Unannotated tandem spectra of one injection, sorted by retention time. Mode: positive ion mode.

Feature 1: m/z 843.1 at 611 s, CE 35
#mass/charge	abundance
372.4	11
428.0	23
443.0	17
458.6	12
538.8	16
698.0	15
713.8	15
728.7	100
730.1	39
768.9	11
787.9	13
796.7	20
819.7	12
824.9	93

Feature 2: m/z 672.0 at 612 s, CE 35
#mass/charge	abundance
442.7	3
443.9	4
524.9	2
526.1	4
526.8	12
541.7	3
556.8	29
557.8	100
558.9	14
597.7	4
599.5	2
625.6	9
654.2	2
656.0	2

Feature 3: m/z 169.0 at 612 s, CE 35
#mass/charge	abundance
108.9	1
123.0	2
124.6	1
126.9	1
127.9	100
141.1	1
145.9	8
147.9	2
148.7	1
151.0	2
156.9	1

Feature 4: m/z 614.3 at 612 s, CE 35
#mass/charge	abundance
307.3	5
459.1	6
459.9	4
500.9	9
517.8	6
567.4	12
568.0	100
568.9	34
584.2	9
585.3	39
586.2	16
587.0	12
599.1	7
600.5	6

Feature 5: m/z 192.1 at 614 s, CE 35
#mass/charge	abundance
83.9	27
119.1	22
135.9	19
146.0	30
147.1	10
148.1	22
150.0	22
151.0	39
156.1	34
164.0	100
170.9	34
171.8	31
174.2	53
183.3	25

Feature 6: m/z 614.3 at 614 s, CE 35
#mass/charge	abundance
307.2	10
442.0	6
469.2	9
500.0	9
501.0	13
540.9	14
557.9	6
568.0	100
569.0	16
584.3	6
585.8	27
586.6	8
590.9	7
595.8	12

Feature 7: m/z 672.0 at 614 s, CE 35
#mass/charge	abundance
443.2	8
444.1	22
457.8	5
526.0	7
527.2	14
556.8	48
557.9	100
558.8	28
565.6	16
569.6	6
598.7	14
625.5	10
641.3	10
657.9	6

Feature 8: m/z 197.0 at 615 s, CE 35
#mass/charge	abundance
105.0	31
119.1	11
136.9	12
141.0	12
151.0	54
153.0	16
154.8	27
155.9	41
168.9	42
173.9	9
176.0	9
176.6	16
178.9	100
185.3	13

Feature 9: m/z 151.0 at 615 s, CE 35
#mass/charge	abundance
109.8	100
127.9	5
130.4	2

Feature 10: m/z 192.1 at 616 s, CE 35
#mass/charge	abundance
83.8	20
118.9	21
135.9	18
146.0	19
147.9	23
149.8	27
150.8	68
156.1	40
163.9	100
169.0	16
171.0	23
171.7	21
173.9	58
182.8	19

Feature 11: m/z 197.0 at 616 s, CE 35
#mass/charge	abundance
104.9	15
109.0	14
126.9	16
139.1	9
141.0	13
150.9	74
152.8	22
155.9	41
167.3	9
169.0	30
176.7	13
179.0	100
180.0	12
187.7	10

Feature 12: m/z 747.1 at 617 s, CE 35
#mass/charge	abundance
221.3	10
579.0	10
631.8	24
632.8	9
683.2	26
700.8	13
712.3	100
719.1	7
724.0	35

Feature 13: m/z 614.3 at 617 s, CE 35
#mass/charge	abundance
417.1	5
438.8	8
469.9	21
474.8	8
500.1	15
540.0	17
565.1	11
568.0	100
569.1	14
585.3	15
590.6	24
597.1	14
599.4	24
605.1	14

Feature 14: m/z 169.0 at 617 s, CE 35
#mass/charge	abundance
108.9	3
123.0	1
124.9	2
127.9	100
141.0	3
145.8	6
148.0	3
150.8	5

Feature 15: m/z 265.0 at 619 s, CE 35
#mass/charge	abundance
223.9	100
241.7	19
247.0	1

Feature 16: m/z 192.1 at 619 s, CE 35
#mass/charge	abundance
84.0	16
118.9	33
145.9	19
148.0	21
150.0	31
150.9	100
156.1	68
164.0	97
168.9	20
171.2	51
173.9	35
179.8	16
180.4	32
183.1	21

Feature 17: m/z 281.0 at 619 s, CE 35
#mass/charge	abundance
205.0	1
207.2	1
235.1	2
237.1	1
239.8	100
249.0	1
251.0	1
253.0	3
257.5	5
262.4	2
263.2	8
265.0	30
271.7	1
280.7	2

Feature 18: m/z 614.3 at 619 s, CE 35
#mass/charge	abundance
262.6	23
329.8	36
500.8	31
568.0	20
569.2	50
570.1	48
570.9	50
587.3	100
593.1	37
595.7	28
598.1	42
601.3	68
602.4	32
613.9	39

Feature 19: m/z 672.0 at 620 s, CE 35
#mass/charge	abundance
271.9	7
442.8	21
556.4	22
557.5	36
558.2	30
617.0	6
625.9	7
627.0	13
654.0	32
658.4	36
663.1	100

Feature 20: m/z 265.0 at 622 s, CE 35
#mass/charge	abundance
219.0	1
223.9	100
241.7	20
247.1	3

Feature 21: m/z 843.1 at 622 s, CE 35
#mass/charge	abundance
697.8	60
796.4	100
830.3	50
839.0	97

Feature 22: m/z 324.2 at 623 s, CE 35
#mass/charge	abundance
212.0	4
268.2	100
279.1	1

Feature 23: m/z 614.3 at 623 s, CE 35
#mass/charge	abundance
214.7	25
279.0	9
532.0	17
536.2	71
567.0	12
568.1	100
582.7	46
585.8	12
609.3	61

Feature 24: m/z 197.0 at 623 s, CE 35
#mass/charge	abundance
95.0	11
105.0	49
123.0	12
137.0	19
141.1	13
151.0	100
152.7	13
154.2	19
154.9	24
155.8	68
161.1	15
169.0	20
176.4	35
179.0	88

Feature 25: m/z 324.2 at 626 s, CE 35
#mass/charge	abundance
212.0	3
268.1	100

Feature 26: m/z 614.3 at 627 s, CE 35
#mass/charge	abundance
307.2	99
375.6	16
391.9	23
415.5	20
484.2	34
536.0	10
537.9	10
568.4	26
574.7	100
590.8	40
599.0	42
600.3	76
601.7	97
614.5	45

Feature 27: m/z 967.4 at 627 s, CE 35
#mass/charge	abundance
941.9	100

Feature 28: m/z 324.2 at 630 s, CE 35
#mass/charge	abundance
212.1	3
268.1	100
279.0	1

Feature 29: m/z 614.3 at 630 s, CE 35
#mass/charge	abundance
194.7	21
301.1	11
306.4	55
307.4	4
501.2	20
523.7	9
566.1	15
573.0	24
582.2	100
583.4	28
591.4	44
592.9	29
595.6	6
596.8	20

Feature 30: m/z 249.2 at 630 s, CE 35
#mass/charge	abundance
100.9	9
114.9	32
116.9	12
159.0	5
173.0	100
175.0	12
188.9	11
203.0	8
205.0	3
207.0	3
208.0	4
213.2	3
221.0	7
231.0	33

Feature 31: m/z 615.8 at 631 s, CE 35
#mass/charge	abundance
327.4	17
485.8	61
522.7	53
566.5	64
569.7	100
597.7	65

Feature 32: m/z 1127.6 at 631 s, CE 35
#mass/charge	abundance
1105.6	87
1112.4	100

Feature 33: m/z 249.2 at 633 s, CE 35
#mass/charge	abundance
100.9	6
114.9	29
116.9	11
159.1	6
172.3	7
173.0	100
174.9	9
189.0	10
193.0	6
203.0	8
208.0	4
218.9	7
220.9	7
230.9	23

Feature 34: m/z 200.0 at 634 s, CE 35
#mass/charge	abundance
82.9	2
83.8	2
96.9	1
97.8	2
142.3	1
152.0	1
157.4	1
158.9	100
164.0	2
172.0	5
176.9	2
179.6	2
182.0	5
191.3	8

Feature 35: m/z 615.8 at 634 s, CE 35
#mass/charge	abundance
283.9	11
394.3	23
539.1	76
576.9	100
587.8	39
595.6	47
598.0	76

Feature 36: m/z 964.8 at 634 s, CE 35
#mass/charge	abundance
868.0	100
934.6	95

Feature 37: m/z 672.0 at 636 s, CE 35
#mass/charge	abundance
471.4	38
481.6	67
524.9	60
654.0	100

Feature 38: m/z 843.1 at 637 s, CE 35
#mass/charge	abundance
779.0	18
816.9	100

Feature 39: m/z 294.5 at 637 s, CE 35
#mass/charge	abundance
131.0	1
172.9	1
182.2	2
249.1	100
251.0	2
252.8	4
258.1	2
265.9	1
267.0	2
271.1	1
273.8	13
276.1	6
277.1	2
285.0	2

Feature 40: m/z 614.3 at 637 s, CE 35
#mass/charge	abundance
307.1	100
308.5	21
309.6	22
310.4	44
323.0	16
452.8	18
496.8	37
545.1	34
565.5	96
567.9	40
576.5	20
586.0	71
591.4	49
595.9	43

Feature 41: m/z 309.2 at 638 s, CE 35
#mass/charge	abundance
130.0	1
147.0	2
188.1	1
213.1	2
225.1	20
246.9	8
263.0	1
265.1	1
273.2	34
287.9	1
288.5	1
291.1	100
297.1	1

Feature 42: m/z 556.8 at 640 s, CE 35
#mass/charge	abundance
492.8	24
510.6	5
538.6	100

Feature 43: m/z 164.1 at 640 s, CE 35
#mass/charge	abundance
73.9	1
101.9	100

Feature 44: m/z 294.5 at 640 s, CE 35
#mass/charge	abundance
131.1	4
172.9	3
184.8	1
209.0	3
249.0	100
251.1	2
253.1	2
259.1	2
265.8	2
267.1	4
270.6	2
274.0	19
276.0	12
277.1	3

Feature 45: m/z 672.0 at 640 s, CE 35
#mass/charge	abundance
345.8	10
365.3	14
447.1	18
449.2	8
469.1	12
508.4	8
509.8	9
587.8	23
591.8	37
610.1	100
653.6	11

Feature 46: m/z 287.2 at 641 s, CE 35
#mass/charge	abundance
122.9	7
125.0	10
198.8	8
223.0	10
224.9	10
227.4	12
240.5	8
241.2	24
243.0	13
245.9	6
251.1	8
257.1	21
259.2	8
269.1	100

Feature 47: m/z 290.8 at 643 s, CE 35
#mass/charge	abundance
122.9	3
206.8	100

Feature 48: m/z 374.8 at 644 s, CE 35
#mass/charge	abundance
206.9	2
222.9	1
290.7	100

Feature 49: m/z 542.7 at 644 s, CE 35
#mass/charge	abundance
290.7	13
374.7	6
458.1	7
458.7	100

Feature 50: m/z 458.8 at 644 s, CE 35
#mass/charge	abundance
206.9	15
290.7	100
374.6	22

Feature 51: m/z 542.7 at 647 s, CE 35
#mass/charge	abundance
206.8	1
290.8	13
374.7	8
458.5	100

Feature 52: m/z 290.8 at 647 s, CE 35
#mass/charge	abundance
122.9	2
206.8	100

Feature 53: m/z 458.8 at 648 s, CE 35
#mass/charge	abundance
206.9	15
290.8	100
374.1	2
374.8	22

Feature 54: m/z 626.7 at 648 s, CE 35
#mass/charge	abundance
290.7	2
374.6	1
458.0	2
458.7	14
542.5	100

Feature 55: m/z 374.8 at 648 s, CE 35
#mass/charge	abundance
206.7	1
290.8	100

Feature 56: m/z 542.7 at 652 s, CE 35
#mass/charge	abundance
206.9	1
290.7	12
374.7	7
458.5	100

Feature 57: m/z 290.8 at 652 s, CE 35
#mass/charge	abundance
122.8	2
206.8	100

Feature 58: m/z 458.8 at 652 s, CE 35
#mass/charge	abundance
206.9	14
290.7	100
374.5	23

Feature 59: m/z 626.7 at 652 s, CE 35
#mass/charge	abundance
290.8	2
458.6	17
542.5	100

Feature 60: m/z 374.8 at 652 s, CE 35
#mass/charge	abundance
206.8	1
290.7	100

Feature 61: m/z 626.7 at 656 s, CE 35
#mass/charge	abundance
290.8	2
458.5	18
542.5	100

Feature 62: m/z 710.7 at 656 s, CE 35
#mass/charge	abundance
290.7	5
374.7	2
458.0	2
458.7	20
542.5	100
625.9	2
626.5	18

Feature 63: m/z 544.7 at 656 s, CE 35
#mass/charge	abundance
290.8	6
292.3	1
292.9	8
374.6	3
376.7	6
458.6	20
459.9	18
460.6	100

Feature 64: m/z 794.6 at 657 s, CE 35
#mass/charge	abundance
290.8	5
374.7	1
458.6	20
542.5	100
626.3	48
710.3	64

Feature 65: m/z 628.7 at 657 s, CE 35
#mass/charge	abundance
212.8	2
448.8	2
458.6	5
460.0	1
460.7	12
466.8	3
492.8	3
542.5	13
544.5	100
545.2	1
556.8	3
610.9	2

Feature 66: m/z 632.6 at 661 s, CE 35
#mass/charge	abundance
380.8	8
464.7	33
548.5	100

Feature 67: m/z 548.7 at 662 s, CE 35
#mass/charge	abundance
290.8	1
296.7	2
380.7	24
464.6	100

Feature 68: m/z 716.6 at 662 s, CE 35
#mass/charge	abundance
464.6	4
548.5	17
632.5	100

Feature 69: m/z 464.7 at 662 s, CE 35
#mass/charge	abundance
380.7	100

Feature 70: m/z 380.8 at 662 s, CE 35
#mass/charge	abundance
212.9	2
296.7	100

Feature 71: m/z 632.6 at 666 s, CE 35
#mass/charge	abundance
380.7	7
464.7	32
548.5	100

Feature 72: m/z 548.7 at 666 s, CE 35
#mass/charge	abundance
290.8	1
296.8	1
380.7	22
462.7	1
464.6	100

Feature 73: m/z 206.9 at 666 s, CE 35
#mass/charge	abundance
122.8	100

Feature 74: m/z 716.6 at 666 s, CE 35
#mass/charge	abundance
380.7	1
464.7	4
548.6	17
632.5	100

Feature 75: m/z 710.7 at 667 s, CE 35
#mass/charge	abundance
290.8	6
374.7	2
458.7	22
542.5	100
624.7	1
626.4	26

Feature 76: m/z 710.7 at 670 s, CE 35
#mass/charge	abundance
290.8	5
374.6	2
458.6	27
542.6	100
604.5	2
626.4	28

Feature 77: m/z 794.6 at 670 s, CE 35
#mass/charge	abundance
290.8	4
458.5	21
542.5	100
626.4	44
688.4	1
710.3	70
748.5	1

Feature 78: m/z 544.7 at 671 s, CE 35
#mass/charge	abundance
290.7	8
292.8	10
374.6	2
376.7	6
458.6	20
460.0	26
460.6	100

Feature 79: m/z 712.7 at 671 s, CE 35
#mass/charge	abundance
292.6	5
375.0	6
458.4	5
460.7	10
542.6	40
543.9	45
544.7	100
605.6	16
606.6	7
625.8	11
627.0	17
627.9	50
628.7	81
666.6	9

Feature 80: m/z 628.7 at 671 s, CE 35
#mass/charge	abundance
290.9	1
292.8	1
458.6	4
460.6	13
522.6	2
542.6	16
544.5	100

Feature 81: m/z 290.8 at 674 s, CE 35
#mass/charge	abundance
122.9	2
206.8	100

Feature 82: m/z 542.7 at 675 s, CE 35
#mass/charge	abundance
290.8	12
374.8	6
436.7	2
458.5	100
482.8	4

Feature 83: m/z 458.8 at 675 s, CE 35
#mass/charge	abundance
206.7	12
290.8	100
338.8	2
374.7	34
398.6	6

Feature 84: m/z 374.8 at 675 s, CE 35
#mass/charge	abundance
206.9	2
290.8	100
314.9	8
356.9	3

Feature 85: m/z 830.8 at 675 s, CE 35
#mass/charge	abundance
442.9	9
545.3	4
567.1	6
578.9	13
604.7	37
656.9	4
664.8	4
668.5	4
669.1	4
692.6	9
711.0	13
746.9	100
770.9	20
774.4	5

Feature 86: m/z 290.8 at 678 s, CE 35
#mass/charge	abundance
122.9	3
206.8	100

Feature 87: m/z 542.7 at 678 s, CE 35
#mass/charge	abundance
290.8	13
374.6	6
436.7	1
458.5	100
482.7	4

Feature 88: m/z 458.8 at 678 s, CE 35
#mass/charge	abundance
206.8	15
290.8	100
338.8	3
374.0	3
374.8	27
398.8	9

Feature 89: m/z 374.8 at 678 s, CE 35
#mass/charge	abundance
212.9	1
290.7	100
314.9	6
356.9	1

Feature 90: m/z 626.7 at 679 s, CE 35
#mass/charge	abundance
290.8	2
458.5	16
460.7	1
520.5	5
542.4	100
566.6	1
580.4	2

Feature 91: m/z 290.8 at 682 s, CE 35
#mass/charge	abundance
122.9	2
206.8	100

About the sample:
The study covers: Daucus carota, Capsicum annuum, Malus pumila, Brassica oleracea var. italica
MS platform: LTQ-FT (Thermo Fisher Scientific)
Sample: organism: Fragaria x ananassa; isolate: KDRI2022_SE62_KP015; tissue: fruit
Data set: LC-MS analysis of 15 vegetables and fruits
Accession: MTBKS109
